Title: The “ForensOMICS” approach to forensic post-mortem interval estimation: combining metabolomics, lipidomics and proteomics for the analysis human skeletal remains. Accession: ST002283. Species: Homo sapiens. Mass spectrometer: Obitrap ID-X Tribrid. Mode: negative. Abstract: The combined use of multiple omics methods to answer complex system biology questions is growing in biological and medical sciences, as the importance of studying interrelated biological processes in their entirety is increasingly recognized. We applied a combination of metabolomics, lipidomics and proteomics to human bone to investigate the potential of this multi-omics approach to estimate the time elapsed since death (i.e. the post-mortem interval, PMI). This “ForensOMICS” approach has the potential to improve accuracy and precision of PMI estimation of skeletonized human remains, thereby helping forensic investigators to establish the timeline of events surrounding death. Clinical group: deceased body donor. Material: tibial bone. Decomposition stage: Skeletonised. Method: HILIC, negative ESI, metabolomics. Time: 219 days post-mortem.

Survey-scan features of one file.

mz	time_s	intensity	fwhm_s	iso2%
656.469	343	5.6e4	6	-
603.464	343	3.6e4	5	-
779.587	343	2.7e4	9	-
605.472	343	1.4e5	6	-
580.451	343	8.4e4	6	-
1155.682	343	3.8e4	4	-
721.547	343	2.8e4	6	-
543.479	343	2.7e4	8	-
702.459	344	1.0e5	5	-
1158.752	344	6.3e4	6	85
755.539	344	4.5e4	10	-
1122.774	344	3.8e4	6	-
564.534	344	3.7e4	6	-
1132.735	344	3.5e4	6	59
409.309	345	9.8e4	5	-
758.541	345	3.4e4	9	-
692.485	346	3.8e4	7	-
766.575	346	3.2e4	13	-
641.512	346	7.0e4	8	-
733.499	346	6.9e4	6	-
595.503	347	6.8e4	6	-
1067.652	347	5.1e4	6	57
559.292	347	3.3e4	4	-
552.461	348	3.7e4	7	-
597.392	348	3.4e4	5	-
579.508	348	2.8e4	8	-
934.662	348	2.8e4	6	-
921.576	349	5.7e4	7	-
977.562	349	5.0e4	7	-
759.516	349	3.5e4	9	-
899.547	349	3.2e4	8	-
624.865	350	2.8e4	20	-
630.511	351	6.4e4	6	-
479.445	351	6.4e4	12	-
658.514	351	5.8e4	6	-
774.375	351	4.0e4	24	-
694.490	351	4.3e4	9	-
869.521	352	2.8e4	6	-
1107.683	353	1.4e5	8	69
801.534	353	6.6e4	5	-
1117.712	353	5.8e4	8	40
412.121	353	9.7e4	52	-
872.698	353	5.2e4	8	-
648.458	353	3.6e4	6	-
518.300	353	3.2e4	6	-
560.443	354	9.0e4	6	-
534.487	354	7.6e4	8	-
660.430	354	3.8e4	4	-
646.854	354	3.6e4	32	-
757.417	354	3.0e4	6	-
558.393	354	2.8e4	7	-
1091.695	355	9.7e4	7	24
692.484	355	3.3e4	7	-
633.411	355	3.1e4	5	-
445.219	356	3.9e4	58	-
826.557	356	3.4e4	5	-
712.489	356	3.3e4	10	-
570.471	356	1.4e5	6	-
763.573	356	8.1e4	32	-
587.462	356	5.5e4	6	-
561.446	356	3.4e4	8	-
861.546	356	3.3e4	9	-
639.529	356	2.9e4	7	-
562.440	357	2.9e4	4	-
894.567	357	3.2e4	8	-
553.329	357	3.1e4	10	-
769.546	358	8.5e4	7	-
580.492	358	3.8e4	7	-
823.599	358	2.8e4	7	-
873.591	359	6.2e4	7	-
1137.792	359	4.8e4	7	-
837.535	359	4.4e4	5	40
1182.796	359	5.2e4	6	-
847.566	359	4.7e4	6	-
758.539	359	4.6e4	6	-
844.614	359	2.9e4	8	-
1172.767	360	1.1e5	8	81
919.581	360	9.9e4	7	-
822.595	360	4.7e4	8	-
779.587	360	6.0e4	7	-
1110.774	360	5.7e4	8	28
583.434	360	5.3e4	6	-
1156.780	360	4.6e4	7	-
874.595	360	3.9e4	7	-
623.305	360	3.8e4	8	-
746.539	360	3.6e4	6	-
742.461	360	3.4e4	8	-
622.514	360	3.0e4	10	-
676.480	360	2.8e4	6	-
572.442	361	1.3e5	6	33
1146.751	361	9.6e4	7	76
599.462	361	8.0e4	6	-
646.514	361	7.8e4	6	-
682.490	361	6.1e4	6	34
1136.790	361	5.8e4	7	-
665.545	361	7.4e4	8	-
721.500	361	6.9e4	5	-
934.661	361	6.6e4	6	-
696.448	361	3.8e4	5	-
797.397	361	3.2e4	15	-
859.574	363	1.6e5	6	18
831.546	363	8.4e4	6	-
923.592	363	7.6e4	7	21
1155.683	363	6.8e4	6	69
459.346	363	4.8e4	7	-
615.518	363	3.7e4	6	-
605.524	363	3.2e4	10	-
899.532	363	3.1e4	6	-
808.577	364	1.3e5	6	16
1139.695	364	5.8e4	6	30
830.598	364	5.8e4	6	-
671.463	364	4.6e4	20	-
879.549	364	3.9e4	6	-
730.545	364	3.7e4	11	-
1165.710	364	3.6e4	6	-
666.546	364	3.6e4	8	-
835.613	364	3.6e4	8	-
745.581	364	2.9e4	3	-
422.300	364	2.7e4	8	-
1129.667	364	9.6e4	6	-
755.543	364	8.7e4	7	47
1131.667	364	5.8e4	6	-
588.474	365	6.4e4	7	-
598.503	366	1.1e5	7	-
592.469	366	4.6e4	6	-
615.492	366	4.1e4	8	-
665.510	366	7.2e4	6	-
1130.670	366	6.7e4	6	-
602.497	366	5.6e4	6	-
1131.728	366	4.9e4	7	-
601.386	366	4.5e4	7	-
815.503	366	7.5e4	6	-
589.477	366	7.3e4	8	-
883.489	366	3.7e4	4	-
909.504	366	2.8e4	7	-
691.561	366	2.8e4	8	-
1121.698	367	1.4e5	8	68
766.576	367	9.0e4	7	23
799.718	367	8.5e4	6	-
562.458	367	8.0e4	6	-
913.804	367	8.0e4	4	-
841.517	367	5.2e4	7	-
831.616	367	4.9e4	5	-
871.757	367	4.0e4	4	-
922.606	367	3.7e4	6	-
563.501	367	3.1e4	8	-
535.432	368	1.4e5	6	-
603.419	368	6.0e4	6	-
671.407	368	3.5e4	6	-
1019.216	368	6.7e4	6	-
657.495	368	6.2e4	6	-
745.481	368	3.2e4	14	-
572.487	369	1.2e5	7	-
1105.712	369	1.1e5	8	26
1065.207	369	1.1e5	5	77
652.495	369	4.8e4	6	-
1132.731	369	4.0e4	8	-
991.242	369	3.0e4	5	-
439.413	369	4.0e4	10	-
503.422	369	3.0e4	6	-
1021.216	370	5.4e4	6	-
634.466	370	3.8e4	5	-
990.241	370	2.8e4	4	-
481.461	371	3.9e4	8	-
609.518	371	1.5e5	6	-
817.603	371	3.0e4	9	-
703.537	372	6.5e4	6	-
621.510	372	2.9e4	5	-
584.823	372	2.8e4	3	-
530.432	373	9.9e4	5	35
557.451	373	9.5e4	5	-
631.539	373	6.8e4	7	-
641.512	373	6.2e4	6	-
648.529	373	5.3e4	7	-
762.570	373	4.0e4	6	-
575.429	373	3.8e4	9	-
745.517	373	3.6e4	6	-
678.510	373	2.8e4	4	-
654.438	373	3.9e4	5	-
552.461	373	3.3e4	10	-
572.443	373	3.2e4	5	-
377.299	373	2.8e4	11	-
586.503	374	1.3e5	6	-
582.472	374	4.3e4	5	-
604.496	374	2.9e4	6	-
767.541	375	6.9e4	6	-
632.543	375	2.8e4	7	-
700.487	375	6.6e4	14	-
1053.655	375	5.1e4	5	-
561.447	376	1.0e5	14	-
576.474	376	7.6e4	7	38
562.440	376	4.9e4	4	-
603.494	376	4.9e4	7	-
818.582	376	3.9e4	6	-
602.498	376	3.8e4	5	-
871.580	376	3.1e4	6	-
672.529	376	3.0e4	5	-
1171.799	376	3.0e4	5	-
560.443	376	1.6e5	5	-
759.595	376	1.6e5	7	17
587.462	376	8.5e4	6	-
1169.699	376	5.1e4	7	-
917.585	376	4.5e4	8	-
1179.727	376	4.0e4	6	-
684.449	376	3.2e4	3	-
614.497	376	3.1e4	4	-
971.668	376	3.0e4	8	-
1053.780	376	2.8e4	7	-
849.628	377	6.7e4	8	-
706.500	377	4.8e4	8	-
587.506	377	4.8e4	7	-
638.459	377	3.1e4	7	-
726.547	377	6.3e4	6	-
1170.796	377	5.2e4	4	-
1161.770	377	5.0e4	6	-
1124.790	377	4.2e4	8	-
905.531	377	3.8e4	11	-
900.614	377	3.7e4	10	-
754.539	377	3.7e4	11	-
895.569	377	3.2e4	7	-
696.551	377	3.0e4	7	-
1163.769	377	2.7e4	4	-
706.597	377	2.7e4	6	-
592.470	377	2.7e4	5	-
936.594	379	3.6e4	10	-
462.370	379	3.6e4	7	-
830.514	379	2.9e4	3	-
976.515	379	2.9e4	6	-
847.573	379	9.7e4	7	-
1153.712	379	8.8e4	6	-
753.534	379	8.8e4	7	-
472.399	379	8.3e4	7	-
1145.684	379	6.0e4	7	-
605.334	379	5.1e4	5	-
899.609	379	5.1e4	12	-
588.469	379	4.9e4	8	-
1171.701	379	4.4e4	6	-
820.516	379	3.4e4	6	-
727.552	379	2.8e4	3	-
1143.683	380	1.4e5	7	-
893.564	380	1.3e5	8	-
789.545	380	7.4e4	6	-
908.529	380	6.4e4	5	-
850.632	380	4.5e4	7	-
682.490	381	3.9e4	5	-
529.437	381	3.1e4	4	-
594.508	381	3.0e4	6	-
1146.685	381	2.9e4	8	-
733.580	381	2.7e4	9	-
1127.553	381	2.7e4	6	-
913.562	381	1.1e5	6	46
1144.686	381	1.0e5	6	-
648.493	381	7.4e4	7	-
646.513	381	6.1e4	5	-
825.733	381	6.1e4	8	-
818.597	381	3.5e4	5	-
981.549	381	3.3e4	4	-
688.489	382	1.4e5	7	-
1059.564	382	7.1e4	6	-
939.818	382	5.0e4	7	-
608.458	382	5.0e4	6	-
495.322	382	3.4e4	5	-
486.415	382	2.8e4	5	-
906.612	382	1.1e5	7	-
562.456	382	9.5e4	6	30
775.591	382	8.6e4	6	-
597.427	382	4.1e4	6	-
709.554	382	3.7e4	6	-
629.435	382	3.7e4	7	-
756.475	382	2.8e4	6	-
1171.737	383	3.2e4	4	-
607.455	384	1.5e5	6	-
689.493	384	6.3e4	6	-
755.350	384	3.0e4	31	-
572.487	384	1.6e5	6	-
708.550	384	8.1e4	6	-
1187.786	384	6.7e4	6	-
596.487	384	4.7e4	6	-
767.541	384	4.6e4	5	-
678.510	384	3.5e4	10	-
742.463	384	3.3e4	6	-
897.774	384	3.1e4	6	-
674.474	385	1.6e5	6	-
805.664	385	1.2e5	4	23
672.495	385	3.5e4	5	-
612.389	385	3.3e4	10	-
377.242	385	3.1e4	9	-
383.145	385	3.0e4	20	-
759.522	385	2.7e4	19	-
742.501	385	2.7e4	12	-
654.490	385	4.2e4	5	-
1119.727	386	9.6e4	4	-
1186.782	386	9.1e4	5	-
603.493	386	8.3e4	6	-
1041.705	386	7.7e4	4	-
657.555	386	7.7e4	5	-
821.589	386	7.6e4	7	-
606.471	386	7.4e4	9	-
1051.734	386	6.8e4	5	-
743.617	386	6.7e4	18	-
1160.766	386	6.1e4	6	-
1188.786	386	5.4e4	5	-
1135.711	386	4.4e4	6	68
1162.768	386	4.3e4	6	-
1196.811	386	4.0e4	5	-
647.521	386	3.9e4	10	-
1170.795	386	3.4e4	6	-
674.544	386	3.4e4	6	-
732.560	386	3.2e4	8	-
1145.744	386	3.0e4	6	-
377.299	386	2.9e4	25	-
1081.481	386	2.9e4	4	-
1150.806	386	2.8e4	7	-
1109.698	386	1.3e5	5	56
700.486	386	1.0e5	8	-
765.573	386	7.6e4	7	-
687.539	386	7.4e4	6	-
805.521	386	6.7e4	6	65
799.526	386	6.7e4	6	-
945.506	386	4.7e4	6	-
1009.483	386	3.2e4	6	-
951.523	387	1.5e5	5	14
737.534	387	1.0e5	6	61
761.530	387	7.6e4	9	-
873.508	387	5.0e4	6	-
1087.498	387	4.9e4	6	-
877.519	387	4.2e4	5	-
714.505	387	3.4e4	5	-
1155.485	387	3.0e4	5	-
589.445	388	1.1e5	9	-
1019.510	388	9.1e4	5	-
578.365	388	5.7e4	6	-
941.495	388	3.8e4	5	-
1013.493	388	3.7e4	6	-
639.427	388	1.5e5	6	-
680.556	388	7.9e4	7	-
601.521	388	3.9e4	5	-
744.620	388	3.9e4	20	-
607.493	388	3.6e4	5	-
688.542	388	3.6e4	7	-
889.492	389	3.0e4	6	-
794.552	389	2.8e4	6	-
1067.794	390	7.0e4	7	-
681.559	390	3.2e4	6	-
856.541	390	3.0e4	7	-
776.541	390	6.3e4	6	-
985.683	390	4.7e4	9	-
847.557	390	4.3e4	7	-
863.644	391	1.3e5	7	20
481.460	391	7.8e4	7	-
885.595	391	4.4e4	7	-
833.606	391	4.3e4	7	-
664.477	391	4.2e4	7	-
919.542	392	3.4e4	9	-
826.294	392	3.2e4	4	-
813.027	392	3.0e4	4	-
913.625	392	7.5e4	11	20
862.592	393	7.7e4	4	-
855.537	393	6.3e4	8	-
931.601	393	6.1e4	7	-
853.538	393	5.5e4	6	-
850.550	393	3.6e4	5	-
986.687	393	3.5e4	7	-
886.600	393	2.9e4	6	-
760.555	393	1.4e5	6	-
802.557	394	1.3e5	7	20
773.530	394	4.2e4	6	-
645.528	394	3.7e4	5	-
586.458	394	3.0e4	5	-
937.605	394	1.3e5	7	22
832.611	394	5.9e4	3	-
759.515	394	3.8e4	7	-
861.589	395	1.5e5	6	-
659.511	395	1.4e5	7	19
773.577	395	1.3e5	6	-
837.545	395	1.0e5	6	21
949.605	395	6.5e4	7	-
641.512	395	6.0e4	7	-
545.492	395	4.5e4	22	-
787.545	395	3.5e4	3	-
630.529	395	3.0e4	6	-
620.499	395	2.9e4	5	-
662.511	395	9.7e4	6	-
841.566	395	3.3e4	6	-
661.467	397	9.4e4	6	-
588.473	397	3.3e4	6	-
777.574	397	7.5e4	6	-
663.514	397	4.1e4	6	-
874.713	397	4.0e4	11	-
669.544	397	3.1e4	9	-
662.472	398	7.8e4	6	-
495.476	398	4.9e4	5	-
950.609	398	4.1e4	7	-
863.564	398	3.2e4	9	-
835.606	398	1.4e5	9	-
959.610	398	6.3e4	6	-
520.479	399	8.0e4	22	-
776.587	399	4.0e4	5	-
884.644	399	3.0e4	5	-
578.365	400	8.5e4	5	-
